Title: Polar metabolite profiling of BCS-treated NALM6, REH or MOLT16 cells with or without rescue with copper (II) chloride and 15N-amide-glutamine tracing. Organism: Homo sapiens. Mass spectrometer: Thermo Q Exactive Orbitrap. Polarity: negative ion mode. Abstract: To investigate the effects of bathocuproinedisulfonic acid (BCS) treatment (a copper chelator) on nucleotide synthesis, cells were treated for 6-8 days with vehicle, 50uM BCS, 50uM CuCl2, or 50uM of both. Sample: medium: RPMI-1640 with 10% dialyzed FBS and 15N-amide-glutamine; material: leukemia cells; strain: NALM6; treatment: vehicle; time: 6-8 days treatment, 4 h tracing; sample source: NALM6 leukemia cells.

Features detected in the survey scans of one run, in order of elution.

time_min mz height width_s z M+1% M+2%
13.46 135.032 1.1e6 25 - - -
13.46 159.031 2.1e5 15 - - -
13.49 245.031 2.3e5 15 1 10 -
13.49 143.000 1.7e5 38 - - -
13.51 205.000 1.5e5 20 - - -
13.54 126.021 1.6e5 23 - - -
13.56 259.010 2.3e5 15 1 13 -
13.56 313.005 3.0e5 47 - - -
13.56 187.967 1.5e5 17 - - -
13.59 199.009 2.3e5 47 1 17 -
13.61 337.042 7.4e5 32 1 14 -
13.61 229.960 3.4e5 23 1 8 13
13.66 215.998 1.4e5 18 - - -
13.69 147.032 9.6e5 254 - - -
13.77 292.979 1.4e5 21 - - -
13.79 306.986 6.8e5 3 - - -
13.79 257.982 6.5e5 3 1 15 20
13.82 116.985 1.2e6 21 - - -
13.82 370.956 1.3e5 19 - - -
13.84 319.032 4.2e5 18 - - -
13.87 110.026 6.7e5 8 - - -
13.89 416.948 1.4e6 3 - - -
13.89 570.999 1.1e6 3 - - -
13.89 229.987 9.9e5 4 - - -
13.89 276.988 7.1e5 4 - - -
13.89 350.976 5.8e5 3 - - -
13.89 351.058 5.7e5 3 - - -
13.89 426.938 5.4e5 3 - - -
13.89 228.933 3.0e5 3 - - -
13.89 373.042 2.7e5 11 1 13 -
13.89 362.994 2.3e5 5 - - -
13.89 275.014 2.1e5 6 - - -
13.89 367.053 1.4e5 21 - - -
13.89 390.982 1.4e5 29 1 20 -
13.91 345.058 4.3e5 14 1 18 6
13.92 322.067 7.0e5 11 - - -
13.92 502.015 2.5e5 11 - - -
13.92 320.047 1.7e5 12 - - -
13.94 216.052 1.3e6 15 1 9 -
13.94 135.032 9.5e5 58 - - -
13.94 80.965 6.8e5 55 - - -
13.94 165.021 3.0e5 431 - - -
13.94 386.009 2.6e5 20 - - -
13.96 663.116 1.1e6 10 1 26 8
13.96 424.037 5.1e5 12 1 17 -
13.96 685.098 4.7e5 12 1 24 -
13.96 641.133 4.4e5 9 1 26 7
13.96 284.042 3.4e5 12 1 13 -
13.96 358.019 2.4e5 16 - - -
13.97 159.529 1.7e6 14 2 12 -
13.97 111.011 8.9e5 113 - - -
13.97 172.063 4.4e5 15 - - -
13.97 146.047 4.2e5 18 - - -
13.97 707.080 2.3e5 14 1 27 -
13.99 364.027 6.9e5 18 1 12 -
13.99 128.529 2.5e5 12 - - -
13.99 273.062 2.4e5 15 - - -
13.99 196.063 2.4e5 14 - - -
13.99 128.999 1.5e5 277 - - -
14.02 257.982 1.4e6 3 1 10 19
14.02 306.986 1.3e6 3 1 12 -
14.02 364.992 3.0e5 3 - - -
14.02 228.933 1.4e5 3 - - -
14.04 335.063 6.5e5 15 1 12 -
14.04 275.042 2.2e5 14 - - -
14.04 217.036 1.9e5 20 - - -
14.06 435.079 1.7e5 29 - - -
14.07 424.055 3.0e5 20 1 16 -
14.09 308.027 1.9e5 8 - - -
14.14 364.992 1.2e6 3 - - -
14.14 228.933 7.1e5 3 - - -
14.14 294.904 6.1e5 3 - - -
14.14 416.948 5.0e5 3 - - -
14.14 276.987 1.9e5 5 - - -
14.14 426.938 1.8e5 3 - - -
14.14 260.994 1.5e5 3 - - -
14.14 350.976 1.5e5 3 - - -
14.14 188.941 4.0e5 6 - - -
14.14 153.114 2.0e5 20 - - -
14.14 138.988 1.7e5 5 - - -
14.27 281.249 1.5e5 3 - - -
14.38 80.965 5.7e5 84 - - -
14.48 347.027 1.2e6 17 1 12 3
14.58 195.088 7.5e5 26 1 7 -
14.58 87.009 5.0e5 270 - - -
14.58 128.001 4.1e5 97 - - -
14.58 380.048 1.6e5 44 - - -
14.60 235.080 2.9e5 25 - - -
14.63 131.084 1.3e6 21 1 6 -
14.63 301.051 1.5e5 27 - - -
14.63 156.079 1.4e5 21 - - -
14.65 369.199 2.7e5 17 1 12 -
14.65 183.114 1.5e6 23 - - -
14.65 178.061 3.8e5 26 - - -
14.65 138.095 3.0e5 23 - - -
14.68 379.207 1.4e5 18 - - -
14.70 205.096 2.1e5 27 - - -
14.80 116.930 3.5e5 38 - - -
14.80 194.907 3.3e5 41 - - -
14.83 306.986 9.3e5 3 1 12 7
14.83 257.982 9.2e5 3 1 12 17
14.83 364.992 2.4e5 3 - - -
14.83 138.988 1.6e5 5 - - -
14.96 254.983 2.9e5 15 1 7 4
15.24 258.922 2.8e5 241 - - -
15.31 257.982 3.5e5 3 1 14 21
15.31 364.992 1.5e5 3 - - -
15.32 198.956 1.7e5 305 - - -
15.39 320.896 1.5e5 231 - - -
15.44 384.004 1.6e5 16 - - -
15.50 141.021 1.4e5 20 - - -
15.55 170.011 1.4e5 172 - - -
15.63 214.001 4.3e5 170 - - -
15.63 298.914 1.7e5 230 - - -
15.75 395.969 5.5e5 5 - - -
15.75 306.986 3.6e5 6 1 12 8
15.75 396.961 2.7e5 6 1 17 -
15.80 378.989 1.7e5 20 - - -
15.85 432.943 1.9e5 20 - - -
15.86 167.977 1.3e5 20 - - -
15.91 213.983 7.9e5 34 1 8 -
15.94 80.965 5.5e5 96 - - -
15.99 91.022 4.1e5 34 - - -
16.12 395.969 6.9e5 3 - - -
16.12 257.982 3.9e5 3 1 10 23
16.12 396.961 3.6e5 3 - - -
16.14 141.003 1.7e5 20 - - -
16.19 444.949 1.4e5 25 1 20 -
16.45 257.982 3.4e5 3 1 14 25
16.55 363.978 2.6e5 19 1 14 -
16.69 306.986 7.2e5 3 1 11 -
16.69 257.982 5.2e5 3 1 13 21
16.69 396.961 4.6e5 3 - - -
16.69 364.992 1.4e5 3 - - -
16.71 154.949 4.0e5 269 - - -
16.76 135.032 6.6e5 68 - - -
16.76 257.982 6.0e5 3 1 13 24
16.78 306.986 7.9e5 5 1 15 8
16.78 364.992 2.2e5 3 - - -
16.78 426.938 1.6e5 3 1 14 15
16.94 172.959 1.0e6 267 - - -
17.07 406.903 2.2e5 191 - - -
17.07 135.947 1.7e5 340 - - -
17.10 232.926 2.0e5 194 - - -
17.15 91.022 3.9e5 51 - - -
17.22 396.961 3.3e5 8 - - -
17.23 135.032 6.2e5 26 - - -
17.36 80.965 5.1e5 28 - - -
17.38 91.022 3.7e5 11 - - -
17.72 91.022 3.9e5 26 - - -
17.77 328.926 4.1e5 206 - - -
17.88 250.949 3.0e5 203 - - -
17.92 306.986 5.4e5 3 1 13 9
17.93 257.982 3.6e5 3 1 12 25
17.95 135.032 5.9e5 68 - - -
17.95 80.965 5.9e5 8 - - -
17.98 172.972 2.1e5 231 - - -
18.00 91.022 3.6e5 16 - - -
18.00 314.887 2.1e5 200 - - -
18.08 80.965 5.7e5 8 - - -
18.13 154.961 1.8e5 225 - - -
18.26 80.965 6.8e5 9 - - -
18.46 376.861 1.4e5 76 - - -
18.47 254.920 1.9e5 160 - - -
18.50 365.993 1.5e5 26 1 20 7
18.52 354.879 1.5e5 120 - - -
18.60 204.914 1.8e5 225 - - -
18.62 244.907 1.9e5 102 - - -
18.65 310.878 1.7e5 39 - - -
18.73 80.965 9.0e5 91 - - -
18.73 94.993 4.6e5 202 - - -
18.78 120.974 2.0e5 61 - - -
18.78 878.710 1.3e5 10 - - -
18.83 162.953 2.8e5 6 - - -
18.85 124.003 3.2e5 9 - - -
18.85 825.061 2.3e5 13 3 84 -
18.85 852.717 1.6e5 9 - - -
18.85 909.368 1.4e5 7 - - -
18.88 144.977 2.0e6 10 - - -
18.88 162.954 6.6e5 7 - - -
18.88 951.688 1.5e5 12 - - -
18.88 697.106 1.4e5 5 - - -
18.90 966.011 3.5e5 9 - - -
18.90 266.930 3.1e5 47 - - -
18.90 228.838 2.4e5 3 - - -
18.90 790.074 1.3e5 6 - - -
18.92 122.974 2.7e5 9 - - -
18.92 878.210 2.6e5 10 - - -
18.92 402.373 1.9e5 19 - - -
18.92 268.910 1.7e5 28 - - -
18.92 401.085 1.6e5 7 - - -
18.95 162.954 8.1e5 13 - - -
18.95 188.931 4.1e5 12 - - -
18.95 99.008 4.0e5 16 - - -
18.95 352.863 3.4e5 22 - - -
18.95 200.959 2.4e5 10 - - -
18.95 229.027 2.4e5 5 - - -
18.95 188.957 2.0e5 16 - - -
18.95 73.978 1.9e5 13 - - -
18.95 103.414 1.8e5 7 - - -
